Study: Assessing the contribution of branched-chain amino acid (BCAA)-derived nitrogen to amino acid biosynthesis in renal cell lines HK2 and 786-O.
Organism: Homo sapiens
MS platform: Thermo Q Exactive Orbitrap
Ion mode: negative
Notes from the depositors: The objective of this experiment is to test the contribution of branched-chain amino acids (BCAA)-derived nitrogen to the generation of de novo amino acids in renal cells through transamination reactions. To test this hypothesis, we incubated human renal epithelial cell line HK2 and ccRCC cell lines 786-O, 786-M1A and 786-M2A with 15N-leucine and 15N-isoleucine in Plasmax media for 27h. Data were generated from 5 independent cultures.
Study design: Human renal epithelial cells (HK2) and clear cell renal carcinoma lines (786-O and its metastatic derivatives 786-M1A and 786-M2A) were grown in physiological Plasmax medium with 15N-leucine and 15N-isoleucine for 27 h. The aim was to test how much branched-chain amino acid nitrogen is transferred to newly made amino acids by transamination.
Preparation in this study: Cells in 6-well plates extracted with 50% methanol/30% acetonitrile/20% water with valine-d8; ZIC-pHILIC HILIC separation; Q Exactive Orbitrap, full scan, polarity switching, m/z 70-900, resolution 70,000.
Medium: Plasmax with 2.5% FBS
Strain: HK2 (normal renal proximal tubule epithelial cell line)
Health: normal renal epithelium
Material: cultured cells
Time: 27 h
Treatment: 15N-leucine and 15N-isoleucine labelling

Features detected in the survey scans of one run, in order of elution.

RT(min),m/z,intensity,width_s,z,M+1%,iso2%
1.48,149.009,6.3e4,23,-,-,-
1.48,447.063,6.2e4,10,-,-,-
1.48,335.128,6.1e4,5,-,-,-
1.48,291.159,6.1e4,12,-,-,-
1.48,697.479,5.8e4,10,-,-,-
1.48,221.800,5.7e4,28,-,-,-
1.48,312.087,5.6e4,9,-,-,-
1.51,269.139,6.6e5,8,1,14,-
1.51,125.900,5.4e5,35,-,-,-
1.51,295.133,4.0e5,6,-,-,-
1.51,372.159,3.0e5,14,1,28,-
1.51,223.027,2.7e5,17,-,-,-
1.51,374.138,2.6e5,10,1,28,-
1.51,451.150,2.3e5,27,1,28,-
1.51,298.071,1.9e5,10,-,-,-
1.51,314.102,1.8e5,9,-,-,-
1.51,262.144,1.6e5,30,-,-,-
1.51,423.237,1.4e5,9,-,-,-
1.51,556.303,1.3e5,8,-,-,-
1.51,116.934,1.2e5,100,-,-,-
1.51,351.123,1.2e5,9,-,-,-
1.51,373.044,1.2e5,10,-,-,-
1.51,324.290,1.1e5,10,-,-,-
1.51,315.253,1.0e5,10,-,-,-
1.51,378.166,7.5e4,6,-,-,-
1.51,333.149,7.3e4,12,-,-,-
1.51,279.159,7.3e4,10,-,-,-
1.51,257.139,7.2e4,17,-,-,-
1.51,255.123,7.0e4,10,-,-,-
1.51,327.180,6.3e4,9,-,-,-
1.51,195.069,6.0e4,8,-,-,-
1.51,415.233,5.8e4,9,-,-,-
1.51,379.118,5.4e4,13,-,-,-
1.53,528.272,7.9e5,9,1,31,-
1.53,552.272,6.3e5,10,1,32,-
1.53,253.144,5.5e5,9,1,15,-
1.53,597.303,3.7e5,9,-,-,-
1.53,554.288,3.6e5,9,1,35,-
1.53,526.256,2.2e5,10,1,40,-
1.53,253.123,1.5e5,8,-,-,-
1.53,223.133,1.5e5,26,-,-,-
1.53,281.117,1.4e5,9,-,-,-
1.53,209.154,1.3e5,8,-,-,-
1.53,530.288,1.3e5,8,-,-,-
1.53,282.076,1.3e5,10,-,-,-
1.53,329.153,1.1e5,10,-,-,-
1.53,616.469,1.1e5,10,1,47,-
1.53,207.138,1.0e5,14,-,-,-
1.53,522.282,1.0e5,9,-,-,-
1.53,459.223,9.1e4,8,-,-,-
1.53,325.165,9.1e4,13,-,-,-
1.53,119.050,8.3e4,14,-,-,-
1.53,504.272,7.5e4,9,-,-,-
1.53,345.148,7.4e4,17,-,-,-
1.53,534.318,7.1e4,10,-,-,-
1.53,674.438,5.6e4,6,-,-,-
1.53,98.813,5.4e4,5,-,-,-
1.55,411.238,7.7e5,10,1,25,-
1.55,431.219,7.4e5,10,1,21,30
1.55,135.066,6.7e5,9,-,-,-
1.55,359.164,5.5e5,16,1,27,-
1.55,506.287,4.8e5,10,1,28,-
1.55,427.232,4.3e5,10,1,27,-
1.55,429.079,3.6e5,12,1,28,-
1.55,221.154,2.6e5,12,-,-,-
1.55,249.031,2.2e5,7,-,-,-
1.55,425.217,2.2e5,10,-,-,-
1.55,526.292,2.1e5,10,1,29,-
1.55,409.222,1.9e5,9,-,-,-
1.55,211.133,1.9e5,14,-,-,-
1.55,735.528,1.8e5,10,1,59,-
1.55,633.374,1.6e5,14,1,37,-
1.55,235.133,1.6e5,10,-,-,-
1.55,295.096,1.4e5,8,-,-,-
1.55,599.320,1.4e5,9,-,-,-
1.55,251.107,1.3e5,8,-,-,-
1.55,299.025,1.1e5,13,-,-,-
1.55,328.118,1.0e5,9,-,-,-
1.55,478.256,8.7e4,9,-,-,-
1.55,267.102,8.6e4,9,-,-,-
1.55,710.423,7.6e4,10,-,-,-
1.55,247.169,7.5e4,19,-,-,-
1.55,506.323,6.6e4,6,-,-,-
1.55,235.121,6.3e4,34,-,-,-
1.55,268.097,5.9e4,10,-,-,-
1.55,648.423,5.8e4,9,-,-,-
1.57,524.277,3.6e5,10,1,34,-
1.57,375.159,2.5e5,15,1,28,-
1.57,490.228,2.0e5,10,-,-,-
1.57,143.915,2.0e5,35,-,-,-
1.57,443.227,1.7e5,13,1,31,-
1.57,447.214,1.7e5,9,-,-,-
1.57,307.165,1.4e5,24,-,-,-
1.57,610.335,9.4e4,10,-,-,-
1.57,305.175,7.9e4,23,-,-,-
1.57,417.225,7.2e4,13,-,-,-
1.57,151.076,6.1e4,10,-,-,-
1.57,343.133,5.5e4,10,-,-,-
1.59,478.292,7.8e5,9,1,28,-
1.59,474.233,7.5e5,12,1,22,-
1.59,500.277,4.9e5,9,1,27,-
1.59,355.064,3.3e5,26,1,22,-
1.59,436.282,3.1e5,10,1,20,-
1.59,462.298,2.3e5,10,1,39,-
1.59,253.086,1.7e5,14,-,-,-
1.59,475.168,1.5e5,14,1,28,97
1.59,498.261,1.4e5,9,1,33,-
1.59,480.309,1.2e5,9,-,-,-
1.59,239.092,9.8e4,10,-,-,-
1.59,502.293,9.4e4,8,-,-,-
1.59,167.037,9.2e4,14,-,-,-
1.59,506.222,7.4e4,14,-,-,-
1.59,628.324,7.4e4,6,-,-,-
1.59,464.314,7.1e4,9,-,-,-
1.59,328.154,7.0e4,9,-,-,-
1.59,476.276,6.2e4,8,-,-,-
1.59,565.347,5.9e4,8,-,-,-
1.59,169.123,5.5e4,10,-,-,-
1.59,566.346,5.3e4,5,-,-,-
1.61,582.340,5.3e5,10,1,30,-
1.61,196.866,3.4e5,107,-,-,-
1.61,452.277,1.7e5,9,1,21,-
1.61,540.329,1.5e5,9,-,-,-
1.61,237.091,1.4e5,27,-,-,-
1.61,494.324,1.4e5,10,-,-,-
1.61,381.133,1.3e5,22,-,-,-
1.61,329.161,1.2e5,8,-,-,-
1.61,330.170,8.5e4,30,-,-,-
1.61,275.113,8.2e4,8,-,-,-
1.61,568.360,7.6e4,9,-,-,-
1.61,604.324,7.5e4,8,-,-,-
1.61,435.250,6.4e4,9,-,-,-
1.63,402.176,3.1e5,9,1,21,-
1.63,285.125,2.6e5,8,-,-,-
1.63,255.102,1.9e5,10,-,-,-
1.63,242.175,1.8e5,8,-,-,-
1.63,367.154,1.5e5,9,-,-,-
1.63,238.108,1.2e5,26,-,-,-
1.63,351.032,1.1e5,7,-,-,-
1.63,166.040,1.0e5,23,-,-,-
1.63,337.905,8.5e4,7,-,-,-
1.63,450.261,8.4e4,8,-,-,-
1.63,584.354,6.6e4,8,-,-,-
1.63,409.235,5.6e4,5,-,-,-
1.66,556.324,5.8e5,9,1,31,-
1.66,105.936,5.5e5,22,-,-,-
1.66,223.075,3.1e5,9,-,-,-
1.66,353.160,1.2e5,8,-,-,-
1.66,526.313,1.1e5,8,-,-,-
1.66,554.308,1.1e5,8,-,-,-
1.66,235.076,9.8e4,10,-,-,-
1.66,385.149,8.0e4,9,-,-,-
1.66,355.175,6.9e4,8,-,-,-
1.68,188.074,3.5e5,6,-,-,-
1.68,245.096,3.2e5,6,-,-,-
1.68,171.102,2.0e5,10,-,-,-
1.70,387.165,2.6e5,5,-,-,-
1.70,297.112,1.6e5,12,-,-,-
1.70,341.280,1.4e5,5,-,-,-
1.70,403.160,1.1e5,6,-,-,-
1.70,225.007,9.3e4,5,-,-,-
1.70,227.092,8.9e4,19,-,-,-
1.70,198.864,7.5e4,107,-,-,-
1.70,199.097,5.3e4,17,-,-,-
1.72,197.092,3.1e5,5,-,-,-
1.72,215.092,1.1e5,21,-,-,-
1.72,319.132,8.6e4,5,-,-,-
1.72,211.097,7.1e4,15,-,-,-
1.72,223.108,6.7e4,9,-,-,-
1.72,226.108,6.1e4,33,-,-,-
1.72,199.061,5.9e4,5,-,-,-
1.74,160.043,8.2e5,5,-,-,-
1.74,103.040,5.4e5,5,-,-,-
1.74,153.071,3.7e5,10,-,-,-
1.74,523.269,2.9e5,5,-,-,-
1.74,227.128,2.1e5,8,-,-,-
1.74,595.327,2.1e5,4,-,-,-
1.74,188.092,1.9e5,21,-,-,-
1.74,140.071,1.7e5,18,-,-,-
1.74,300.087,1.5e5,9,-,-,-
1.74,182.045,1.3e5,8,-,-,-
1.74,187.060,1.1e5,17,-,-,-
1.74,201.076,1.0e5,22,-,-,-
1.74,233.102,8.8e4,6,-,-,-
1.74,316.139,8.1e4,5,-,-,-
1.76,205.063,7.5e5,8,-,-,-
1.76,138.019,7.3e5,44,-,-,-
1.76,84.009,5.3e5,39,-,-,-
1.76,283.007,3.3e5,6,-,-,-
1.76,203.049,3.1e5,8,-,-,-
1.76,138.086,2.7e5,6,-,-,-
1.76,171.066,2.3e5,39,-,-,-
1.76,189.076,2.2e5,11,-,-,-
1.76,170.082,2.1e5,8,-,-,-
1.76,366.164,2.0e5,5,-,-,-
1.76,244.118,1.9e5,13,-,-,-
1.76,136.070,1.6e5,6,-,-,-
1.76,178.051,1.6e5,6,-,-,-
1.76,156.066,1.4e5,21,-,-,-
1.76,181.069,1.3e5,6,-,-,-
